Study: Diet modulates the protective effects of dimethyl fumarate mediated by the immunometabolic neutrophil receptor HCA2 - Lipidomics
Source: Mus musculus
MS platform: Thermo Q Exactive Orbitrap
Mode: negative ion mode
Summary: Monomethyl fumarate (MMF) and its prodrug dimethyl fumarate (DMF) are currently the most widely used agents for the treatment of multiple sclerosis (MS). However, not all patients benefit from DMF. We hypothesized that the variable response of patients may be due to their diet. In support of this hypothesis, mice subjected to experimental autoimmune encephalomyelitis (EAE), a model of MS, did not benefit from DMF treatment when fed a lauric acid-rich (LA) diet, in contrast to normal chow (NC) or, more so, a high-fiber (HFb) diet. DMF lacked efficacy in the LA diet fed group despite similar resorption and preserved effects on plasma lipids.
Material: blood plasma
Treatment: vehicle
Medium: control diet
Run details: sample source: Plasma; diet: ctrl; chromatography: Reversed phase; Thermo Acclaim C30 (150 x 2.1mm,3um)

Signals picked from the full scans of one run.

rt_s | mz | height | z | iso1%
1177 | 684.918 | 7.4e4 | 1 | 17
1177 | 752.906 | 7.3e4 | - | -
1177 | 1078.830 | 6.3e4 | 1 | 27
1177 | 994.823 | 6.2e4 | 1 | 68
1177 | 562.900 | 5.6e4 | - | -
1177 | 782.917 | 4.6e4 | - | -
1177 | 780.879 | 4.3e4 | - | -
1177 | 644.903 | 3.7e4 | - | -
1177 | 398.951 | 3.7e4 | - | -
1177 | 1024.859 | 3.7e4 | - | -
1177 | 852.820 | 3.5e4 | - | -
1177 | 551.917 | 3.4e4 | - | -
1177 | 1200.790 | 3.2e4 | - | -
1177 | 690.885 | 3.1e4 | - | -
1177 | 1214.807 | 2.9e4 | - | -
1177 | 755.881 | 2.8e4 | - | -
1180 | 656.887 | 7.7e5 | 1 | 11
1180 | 602.915 | 4.6e5 | 1 | 13
1180 | 670.903 | 3.6e5 | 1 | 12
1180 | 578.870 | 2.6e5 | - | -
1180 | 510.882 | 1.9e5 | - | -
1180 | 537.902 | 1.0e5 | - | -
1180 | 796.850 | 7.5e4 | - | -
1180 | 714.930 | 4.4e4 | - | -
1180 | 626.876 | 4.1e4 | - | -
1180 | 568.841 | 3.5e4 | - | -
1180 | 594.882 | 3.2e4 | - | -
1180 | 730.860 | 2.9e4 | - | -
1182 | 384.936 | 1.7e5 | - | -
1182 | 633.115 | 8.1e4 | - | -
1182 | 862.687 | 5.7e4 | - | -
1182 | 535.930 | 4.0e4 | - | -
1182 | 565.558 | 3.6e4 | 1 | 50
1185 | 466.939 | 1.5e5 | 1 | 11
1185 | 548.943 | 5.8e4 | - | -
1185 | 1068.844 | 4.0e4 | - | -
1185 | 1001.843 | 3.3e4 | - | -
1188 | 565.126 | 8.9e4 | - | -
1188 | 379.157 | 4.6e4 | - | -
1188 | 1167.907 | 3.8e4 | 1 | 68
1188 | 480.955 | 3.0e4 | - | -
1191 | 497.139 | 9.1e4 | - | -
1193 | 1070.852 | 6.1e4 | 1 | 68
1193 | 533.531 | 5.4e4 | - | -
1193 | 848.772 | 3.4e4 | - | -
1196 | 1092.902 | 2.0e5 | 1 | 78
1196 | 1044.838 | 9.2e4 | 1 | 65
1196 | 976.836 | 8.4e4 | - | -
1196 | 1160.890 | 5.0e4 | 1 | 76
1196 | 923.735 | 4.7e4 | 1 | 49
1196 | 405.190 | 3.2e4 | - | -
1199 | 973.751 | 1.1e5 | 1 | 63
1199 | 947.735 | 9.4e4 | 1 | 66
1199 | 1118.920 | 6.0e4 | - | -
1201 | 1066.888 | 1.2e5 | 1 | 72
1201 | 579.573 | 3.0e4 | - | -
1201 | 1134.873 | 2.9e4 | 1 | 78
1204 | 1046.852 | 7.9e4 | 1 | 59
1204 | 796.741 | 3.6e4 | 1 | 52
1204 | 997.832 | 2.8e4 | - | -
1207 | 656.886 | 5.3e5 | - | -
1207 | 1119.907 | 2.1e5 | 1 | 61
1207 | 578.869 | 2.0e5 | - | -
1207 | 378.154 | 1.1e5 | - | -
1207 | 537.901 | 7.2e4 | - | -
1207 | 605.889 | 7.1e4 | - | -
1207 | 632.924 | 6.9e4 | - | -
1207 | 580.866 | 6.4e4 | - | -
1207 | 684.916 | 5.6e4 | - | -
1207 | 1187.895 | 5.2e4 | 1 | 72
1207 | 769.089 | 5.1e4 | - | -
1207 | 648.855 | 5.0e4 | - | -
1207 | 725.878 | 4.8e4 | - | -
1207 | 590.903 | 4.0e4 | - | -
1207 | 970.846 | 3.7e4 | 1 | 69
1207 | 351.135 | 3.5e4 | 1 | 25
1207 | 671.905 | 3.4e4 | - | -
1207 | 1255.878 | 3.4e4 | 1 | 58
1207 | 646.940 | 3.3e4 | - | -
1207 | 837.077 | 3.1e4 | - | -
1207 | 551.917 | 2.8e4 | - | -
1207 | 619.904 | 2.7e4 | - | -
1210 | 519.150 | 3.4e4 | 1 | 29
1210 | 1425.979 | 3.1e4 | 1 | 81
1210 | 1451.993 | 2.8e4 | 1 | 93
1212 | 1022.853 | 4.0e4 | 1 | 65
1212 | 393.172 | 3.4e4 | - | -
1215 | 946.843 | 3.0e4 | - | -
1217 | 1081.897 | 5.1e4 | - | -
1217 | 972.862 | 2.9e4 | 1 | 68
1220 | 976.835 | 9.1e4 | 1 | 71
1223 | 978.849 | 5.5e5 | 1 | 69
1223 | 925.751 | 2.1e5 | 1 | 60
1223 | 899.735 | 1.7e5 | 1 | 67
1223 | 1390.050 | 1.1e5 | 1 | 80
1223 | 497.167 | 3.1e4 | - | -
1223 | 1412.031 | 2.9e4 | 1 | 88
1226 | 949.751 | 1.5e5 | 1 | 69
1226 | 975.766 | 1.0e5 | 1 | 74
1228 | 952.834 | 2.4e5 | 1 | 66
1228 | 293.176 | 2.0e5 | - | -
1228 | 438.098 | 6.4e4 | - | -
1228 | 593.588 | 4.5e4 | 1 | 46
1228 | 1107.907 | 4.4e4 | 1 | 85
1228 | 352.853 | 4.2e4 | - | -
1228 | 420.841 | 4.0e4 | - | -
1228 | 366.869 | 3.9e4 | - | -
1228 | 428.069 | 3.5e4 | - | -
1228 | 1401.977 | 2.8e4 | 1 | 85
1230 | 954.849 | 3.4e5 | 1 | 63
1230 | 1094.920 | 1.5e5 | - | -
1230 | 1162.907 | 3.0e4 | - | -
1233 | 928.835 | 2.2e5 | 1 | 53
1233 | 452.923 | 2.2e5 | 1 | 7
1233 | 602.914 | 1.9e5 | 1 | 14
1233 | 656.886 | 1.9e5 | 1 | 10
1233 | 990.850 | 1.1e5 | 1 | 69
1233 | 378.153 | 1.1e5 | - | -
1233 | 429.151 | 8.9e4 | - | -
1233 | 792.860 | 7.8e4 | 1 | 19
1233 | 1427.995 | 7.6e4 | 1 | 74
1233 | 646.857 | 5.3e4 | - | -
1233 | 633.114 | 5.3e4 | - | -
1233 | 806.876 | 5.0e4 | - | -
1233 | 1454.009 | 4.3e4 | 1 | 94
1233 | 616.929 | 4.1e4 | - | -
1233 | 409.311 | 3.9e4 | 1 | 37
1233 | 918.806 | 3.6e4 | - | -
1233 | 496.949 | 3.4e4 | - | -
1233 | 548.942 | 3.4e4 | - | -
1233 | 701.101 | 3.2e4 | - | -
1236 | 520.910 | 4.8e5 | 1 | 10
1236 | 1121.921 | 4.4e5 | 1 | 72
1236 | 588.898 | 4.2e5 | 1 | 10
1236 | 534.926 | 2.0e5 | 1 | 10
1236 | 724.873 | 1.1e5 | 1 | 15
1236 | 1189.908 | 1.1e5 | 1 | 83
1236 | 670.901 | 9.5e4 | - | -
1236 | 510.881 | 8.6e4 | - | -
1236 | 578.869 | 7.9e4 | - | -
1236 | 316.947 | 7.2e4 | - | -
1236 | 384.935 | 7.0e4 | - | -
1236 | 565.126 | 6.9e4 | - | -
1236 | 738.889 | 6.0e4 | - | -
1236 | 1257.894 | 5.4e4 | 1 | 82
1236 | 860.848 | 5.0e4 | - | -
1236 | 1231.880 | 5.0e4 | 1 | 64
1236 | 998.878 | 4.7e4 | 1 | 67
1236 | 714.844 | 3.9e4 | - | -
1236 | 1325.882 | 3.7e4 | 1 | 91
1236 | 1299.866 | 3.5e4 | 1 | 68
1236 | 996.819 | 3.4e4 | - | -
1236 | 874.864 | 3.4e4 | - | -
1236 | 782.832 | 3.3e4 | - | -
1236 | 561.562 | 3.2e4 | - | -
1236 | 564.937 | 3.2e4 | - | -
1236 | 1393.869 | 3.0e4 | 1 | 80
1236 | 780.746 | 2.9e4 | - | -
1238 | 1095.906 | 3.7e5 | 1 | 71
1238 | 1163.894 | 9.1e4 | 1 | 78
1238 | 1033.845 | 7.6e4 | 1 | 70
1238 | 948.861 | 4.1e4 | 1 | 84
1241 | 966.850 | 2.0e5 | 1 | 71
1241 | 1069.889 | 7.6e4 | 1 | 73
1241 | 974.877 | 3.6e4 | 1 | 72
1244 | 951.764 | 6.5e4 | 1 | 66
1244 | 977.781 | 4.5e4 | 1 | 73
1244 | 607.604 | 3.4e4 | 1 | 46
1244 | 1015.833 | 2.9e4 | - | -
1244 | 1265.981 | 2.8e4 | 1 | 38
1247 | 901.751 | 5.6e5 | 1 | 62
1247 | 927.766 | 3.7e5 | 1 | 70
1247 | 1004.865 | 1.9e5 | 1 | 71
1247 | 1053.885 | 1.3e5 | 1 | 70
1247 | 942.850 | 1.1e5 | 1 | 61
1247 | 294.179 | 3.7e4 | - | -
1247 | 875.735 | 3.5e4 | - | -
1247 | 891.722 | 2.8e4 | - | -
1249 | 930.850 | 3.2e5 | 1 | 68
1249 | 953.781 | 5.4e4 | 1 | 60
1252 | 980.866 | 5.8e5 | 1 | 67
1252 | 904.835 | 1.1e5 | 1 | 61
1252 | 1430.009 | 3.9e4 | 1 | 94
1254 | 1456.025 | 6.4e4 | 1 | 83
1254 | 621.619 | 5.0e4 | 1 | 40
1254 | 351.134 | 4.0e4 | - | -
1254 | 970.835 | 3.2e4 | 1 | 69
1257 | 588.898 | 5.8e5 | 1 | 9
1257 | 520.910 | 5.8e5 | 1 | 10
1257 | 956.866 | 4.1e5 | 1 | 64
1257 | 656.886 | 2.8e5 | - | -
1257 | 602.914 | 2.5e5 | 1 | 11
1257 | 534.926 | 2.5e5 | 1 | 11
1257 | 452.923 | 2.4e5 | - | -
1257 | 724.873 | 1.6e5 | - | -
1257 | 670.902 | 1.5e5 | - | -
1257 | 510.881 | 1.2e5 | - | -
1257 | 578.869 | 1.2e5 | - | -
1257 | 466.938 | 1.1e5 | - | -
1257 | 378.153 | 1.0e5 | 1 | 36
